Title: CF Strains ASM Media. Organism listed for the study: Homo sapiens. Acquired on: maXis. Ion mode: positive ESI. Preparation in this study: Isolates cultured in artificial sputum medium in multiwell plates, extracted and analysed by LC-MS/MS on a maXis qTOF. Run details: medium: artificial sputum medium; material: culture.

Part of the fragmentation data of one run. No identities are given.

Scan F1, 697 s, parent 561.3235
Intense: 264.2675, 559.3831, 561.3224 | Moderate: 107.0480, 114.0935, 125.0948, 184.0744, 227.9146, 282.2812, 310.3086, 390.8303, 445.2343, 515.3229, 516.3250, 559.4407, 559.5255 | Faint: 252.2658, 262.2528, 265.2715, 282.3339, 419.3887, 449.2757, 458.2681, 516.4268, 536.8673, 544.5728, 550.3074, 559.4992

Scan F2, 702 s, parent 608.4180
Intense: 608.4197 | Faint: 81.0686, 88.0500, 107.0688, 127.0368, 175.1296, 236.0500, 242.2812, 255.2634, 264.2688, 267.9886, 268.2913, 269.3081, 281.2966, 288.1964, 341.1850, 351.3384, 483.9382, 503.8834, 509.0503, 530.5264, 531.5250, 541.5627, 564.4624, 588.8923, 591.5484, 605.4186, 605.4792

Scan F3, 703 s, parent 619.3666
Intense: 477.9940, 540.0078, 558.0149, 619.3649 | Moderate: 117.9584, 163.1133, 175.1404, 190.9036, 246.7479, 262.2436, 320.0896, 346.1673, 403.4836, 413.9724, 416.9464, 449.2919, 475.3401, 475.9818, 496.3351, 557.4427, 573.3680, 574.3453, 602.0131, 607.3069, 616.5661, 617.3655, 617.4454, 617.5241

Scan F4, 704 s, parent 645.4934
Intense: 608.4225 | Moderate: 264.2729, 337.2307, 643.9867 | Faint: 83.0711, 85.0302, 121.1096, 177.0904, 205.1051, 218.0779, 259.1237, 262.2518, 262.2948, 282.2840, 283.2668, 341.3095, 474.3078, 497.3670, 530.3831, 585.4573, 587.4343, 588.4624, 608.2471, 608.5027, 609.4224, 612.8052, 641.5223, 645.4969

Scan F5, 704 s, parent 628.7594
Intense: 586.4315 | Moderate: 215.1426, 253.1366, 474.3144, 530.3729, 587.4420, 587.5369 | Faint: 116.0832, 122.0565, 167.0566, 211.0935, 216.1418, 229.1438, 233.1907, 257.1595, 261.1693, 297.2698, 297.9832, 380.2378, 429.2819, 430.2916, 459.2349, 529.9903, 531.4176, 577.6818, 625.5568, 626.5167, 626.6063

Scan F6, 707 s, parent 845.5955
Intense: 260.1641, 843.6064 | Moderate: 87.0493, 157.1295, 167.9779, 187.1513, 200.1198, 230.0115, 258.1475, 261.1674, 263.1684, 288.1931, 306.1437, 309.1666, 362.2610, 452.1829, 545.3582, 611.8911, 645.6300, 645.6836, 659.3273, 662.6544, 761.6830, 783.5603, 807.9862, 808.0396, 843.7460, 845.5901

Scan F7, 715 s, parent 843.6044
Intense: 843.6017 | Moderate: 203.1301, 242.2876, 260.1615, 662.6649, 783.5789, 840.5714 | Faint: 118.0903, 123.1198, 134.9997, 186.1221, 229.0118, 259.1690, 264.2725, 321.2788, 429.2827, 593.5037, 605.4962, 629.5417, 633.5231, 645.5475, 652.8561, 673.5886, 721.4717, 761.4749, 761.6008, 762.5779, 840.8231

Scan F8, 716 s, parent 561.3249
Intense: 515.3228, 559.3832, 559.5123, 561.3278 | Moderate: 45.9209, 211.0957, 222.0208, 233.1850, 278.2313, 295.2756, 327.3321, 340.2607, 348.3309, 371.1763, 387.1108, 394.2538, 398.1273, 448.6899, 491.2249, 495.2732, 502.1581, 510.1591, 516.3347, 523.0491, 536.3530, 540.2501, 544.3516 | Faint: 395.2609

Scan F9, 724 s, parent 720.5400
Intense: 577.5162, 608.4144, 720.5406 | Moderate: 101.0989, 181.1601, 184.0728, 200.1141, 278.1363, 283.2838, 306.1348, 324.1388, 384.1603, 397.2865, 436.2598, 437.2668, 496.2899, 497.3019, 502.3823, 548.3915, 609.4174, 610.4160 | Faint: 87.0456, 260.1617, 337.0193, 394.2692, 574.6095, 578.5241, 649.4164

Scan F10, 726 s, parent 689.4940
Intense: 689.4972 | Moderate: 99.1140, 109.0995, 195.0762, 205.9859, 221.1447, 288.1964, 399.2026, 459.1374, 461.8675, 465.2229, 465.2529, 577.3657, 578.3858, 580.3994, 618.2851, 624.2257, 643.4427, 673.7738, 687.4440, 687.5011 | Faint: 123.1241, 292.3043, 324.1997, 334.2516, 473.4178, 579.4850, 686.5176

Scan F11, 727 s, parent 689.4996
Intense: 577.3674, 689.4983 | Moderate: 465.2412, 551.5034 | Faint: 81.0670, 142.9526, 175.0930, 185.1202, 197.0890, 207.1033, 240.0577, 269.1422, 296.2056, 298.1349, 320.1896, 428.2621, 437.2105, 447.2303, 465.3350, 523.3176, 576.6755, 600.1864, 617.7621, 619.5421, 620.5385, 685.6570, 686.5344, 687.3092

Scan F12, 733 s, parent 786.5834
Intense: 786.5847 | Moderate: 87.0455, 99.1218, 117.0920, 155.0309, 164.0157, 184.0732, 233.1756, 239.0646, 301.2244, 559.5046, 576.4214, 619.5256, 674.4649, 747.1428, 784.5678 | Faint: 186.1191, 203.1290, 249.1579, 279.1501, 315.2391, 319.1867, 348.1820, 376.1664, 377.2591, 392.2113, 425.3045, 619.5431

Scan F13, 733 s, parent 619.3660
Intense: 540.0084, 616.4918, 619.3650 | Moderate: 123.1108, 138.9029, 158.9686, 198.2288, 242.2934, 248.9195, 262.2563, 264.2589, 279.2298, 284.2748, 311.2951, 393.2592, 414.9637, 417.2344, 455.9797, 473.3051, 475.9945, 515.3257, 526.2355, 541.0121, 573.3671, 616.5956, 616.6793, 617.5638, 617.8251

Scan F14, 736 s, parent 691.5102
Intense: 689.4937, 691.5120 | Moderate: 579.3849 | Faint: 106.9720, 143.0757, 151.0739, 226.9434, 241.0603, 273.1710, 316.2315, 336.1365, 419.2384, 465.2405, 467.2557, 491.9644, 520.5824, 551.4980, 575.7766, 576.6932, 577.0035, 577.3713, 577.5110, 578.3744, 579.9774, 580.3919, 633.4919, 649.4260, 689.4400

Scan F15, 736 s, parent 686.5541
Intense: 149.0606, 195.0636, 197.0829, 223.0557, 239.0563, 241.0702, 297.1337, 315.1440, 577.3692 | Moderate: 87.0445, 157.1268, 196.0684, 205.1102, 213.0638, 219.0595, 222.0944, 224.0539, 231.0132, 240.0491, 243.0768, 259.0757, 298.1391, 314.2868, 317.2079, 320.2315, 351.1667, 571.5491, 619.5213

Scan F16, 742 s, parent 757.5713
Intense: 184.0740, 757.5691 | Moderate: 645.4421 | Faint: 46.9313, 117.0901, 124.9974, 145.0853, 157.1272, 175.1404, 184.1056, 184.9444, 185.0744, 234.1758, 261.1635, 264.0530, 277.2144, 431.2415, 432.2291, 571.4460, 572.4681, 619.5318, 645.5369, 660.6052, 671.5526, 700.6204, 701.6204, 713.4220, 754.5485

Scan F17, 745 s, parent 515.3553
Intense: 515.3571 | Moderate: 168.0139, 218.9186, 240.2311, 256.2681, 311.2884, 329.1507, 347.2779, 349.1956, 393.1610, 431.2204, 447.2928, 481.8023, 512.5126, 513.3696, 513.4372 | Faint: 149.0652, 170.0971, 257.2651, 262.8718, 270.2780, 302.2122, 372.3221, 469.3144, 470.3262, 475.3403, 489.8114, 501.5125

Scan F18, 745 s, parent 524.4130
Intense: 286.1811, 522.5938 | Moderate: 188.0688, 199.0919, 256.3158, 258.1501, 283.2805, 300.9040, 356.1765, 406.9530 | Faint: 135.0042, 216.9173, 226.0522, 226.1270, 227.1295, 286.0542, 287.2187, 311.2042, 318.1650, 331.0793, 352.8007, 358.1451, 366.9716, 391.6646, 400.9920, 504.4950, 505.3124, 522.4988

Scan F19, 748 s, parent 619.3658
Intense: 616.5825, 619.3609 | Moderate: 66.9472, 99.9945, 167.0555, 193.0905, 239.0987, 283.2531, 285.0004, 298.9827, 311.0567, 334.2260, 355.0720, 373.9691, 410.9766, 475.9914, 477.9808, 505.3432, 514.9919, 519.3090, 519.3542, 540.0066, 574.3758, 587.9034, 617.5123, 617.6028 | Faint: 331.9585, 358.0733

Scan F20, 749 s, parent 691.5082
Intense: 577.3759, 689.4926, 691.5059 | Moderate: 95.0887, 101.0948, 272.1239, 342.1179, 578.3572, 579.3782 | Faint: 131.0424, 138.9052, 193.0186, 208.8917, 233.1785, 234.1721, 237.2240, 287.2284, 310.8322, 311.1827, 381.3045, 409.2012, 434.9512, 551.4960, 552.5063, 560.4875, 580.3795, 632.5516, 688.6130

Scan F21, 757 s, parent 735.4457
Intense: 735.4508 | Moderate: 184.0723, 185.1224, 204.1468, 288.1926, 331.2090, 348.2633, 367.1842, 560.5011, 587.5416, 596.4165, 599.5275, 641.4910, 652.9818, 664.4967, 665.5014, 733.4857, 733.6202 | Faint: 194.9982, 291.2106, 339.3548, 392.2504, 561.4935, 575.4859, 578.4702, 670.5879, 670.6222, 679.4969

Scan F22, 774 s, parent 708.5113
Intense: 495.2629, 551.3258, 552.3320, 607.3887, 608.3928, 663.4525, 664.4534 | Moderate: 496.2678, 609.4061, 665.4647 | Faint: 116.0532, 211.0896, 304.1550, 322.1622, 439.2019, 461.9782, 497.2755, 536.4488, 550.8350, 551.4006, 553.3259, 553.4040, 565.5062, 608.1100, 667.4816, 705.4316, 705.5496, 708.5045

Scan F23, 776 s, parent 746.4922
Intense: 495.2651, 551.3298, 552.3279, 607.3901, 608.3876, 663.4553, 664.4520, 685.4340, 686.4380 | Moderate: 84.0432, 87.0919, 117.0877, 142.9475, 184.0691, 200.1196, 203.1256, 229.0776, 285.0864, 296.1399, 475.2877, 495.0954, 496.2684, 601.9833, 603.5450, 609.3892, 665.4527, 669.4201, 743.5966

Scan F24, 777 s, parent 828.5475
Intense: 165.1140, 166.0972 | Moderate: 124.0902, 167.0939, 173.0756 | Faint: 96.0077, 107.0583, 148.0763, 161.0959, 163.0978, 165.1350, 168.1051, 184.0770, 264.2718, 295.1553, 303.2838, 496.2678, 579.5126, 607.4037, 608.3594, 638.4442, 643.5423, 662.9498, 685.4332, 686.4265, 689.7272, 696.4833, 766.5608

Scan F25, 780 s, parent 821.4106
Intense: 685.4326, 686.4382 | Moderate: 115.0830, 132.0364, 142.1666, 154.0843, 156.1143, 156.1342, 156.9848, 158.1101, 158.1526, 184.0718, 206.0143, 215.1435, 340.2270, 365.2595, 490.9244, 511.8658, 557.3530, 578.5612, 591.3689, 649.5273, 681.5662, 686.5416, 687.4290, 726.4824, 727.4579, 760.4810

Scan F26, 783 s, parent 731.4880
Intense: 686.4385, 687.4409 | Moderate: 688.4457 | Faint: 128.0759, 158.9859, 177.1342, 184.0730, 194.9994, 197.0798, 205.1048, 215.1636, 363.2974, 528.5170, 532.2985, 537.4705, 590.5079, 594.7275, 607.3917, 617.5236, 663.4447, 670.5999, 685.4456, 686.3323, 686.5903, 687.5065, 689.4379, 690.8757, 731.4942

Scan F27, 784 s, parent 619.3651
Intense: 283.2601, 317.2150, 338.3413, 353.9531, 409.1449, 452.9561, 514.5045, 540.0020, 541.0025, 558.0298, 561.2925, 616.5872, 617.4484, 619.3643 | Moderate: 137.1024, 264.2667, 282.2740, 299.2644, 306.8671, 361.2737, 370.2226, 373.9881, 413.9720, 466.9046, 615.5754, 615.6132, 617.4068, 617.5943

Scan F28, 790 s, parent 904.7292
Intense: 242.2842 | Moderate: 124.0859, 240.2333, 243.2868, 244.1723, 247.1664, 283.0193, 575.5031, 608.3927, 663.4521 | Faint: 88.0536, 162.0784, 215.1669, 226.9511, 242.1564, 242.2284, 286.9877, 341.3046, 356.0722, 551.3239, 607.3961, 609.3901, 627.5331, 664.4506, 762.5092, 770.6203, 780.5770, 782.5331

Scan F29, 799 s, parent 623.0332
Intense: 477.9893, 540.0073, 623.0267 | Moderate: 127.0099, 144.0048, 191.9570, 248.9322, 248.9792, 264.2658, 270.9737, 277.2306, 287.9485, 290.9261, 310.9376, 333.9513, 336.9464, 356.9609, 393.9700, 396.2373, 415.9743, 443.2449, 475.9989, 476.0598, 476.9958, 478.9594, 523.8445, 541.0132, 558.0198

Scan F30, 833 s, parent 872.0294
Intense: 193.1924, 251.1635, 315.0658, 333.9494, 416.9456, 464.2149, 503.8199, 505.7895, 538.4943, 556.7097, 561.7396, 588.8284, 603.7104, 617.1821, 617.7057, 647.1680, 657.7496, 666.7631, 676.0447, 700.8812, 719.7305, 726.8997, 729.0128, 741.9672, 745.7297, 769.3205, 829.9843, 838.9081

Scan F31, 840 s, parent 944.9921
Intense: 944.9955 | Moderate: 174.0210, 384.1821, 395.3904, 413.2643, 450.5139, 495.3207, 538.8129, 604.7612, 619.8272, 622.0265, 629.7048, 680.7357, 696.6252, 698.6046, 731.8444, 740.7010, 752.9891, 761.5225, 765.2792, 786.5914, 851.0023, 911.1905, 922.0133, 929.8929 | Faint: 645.0259
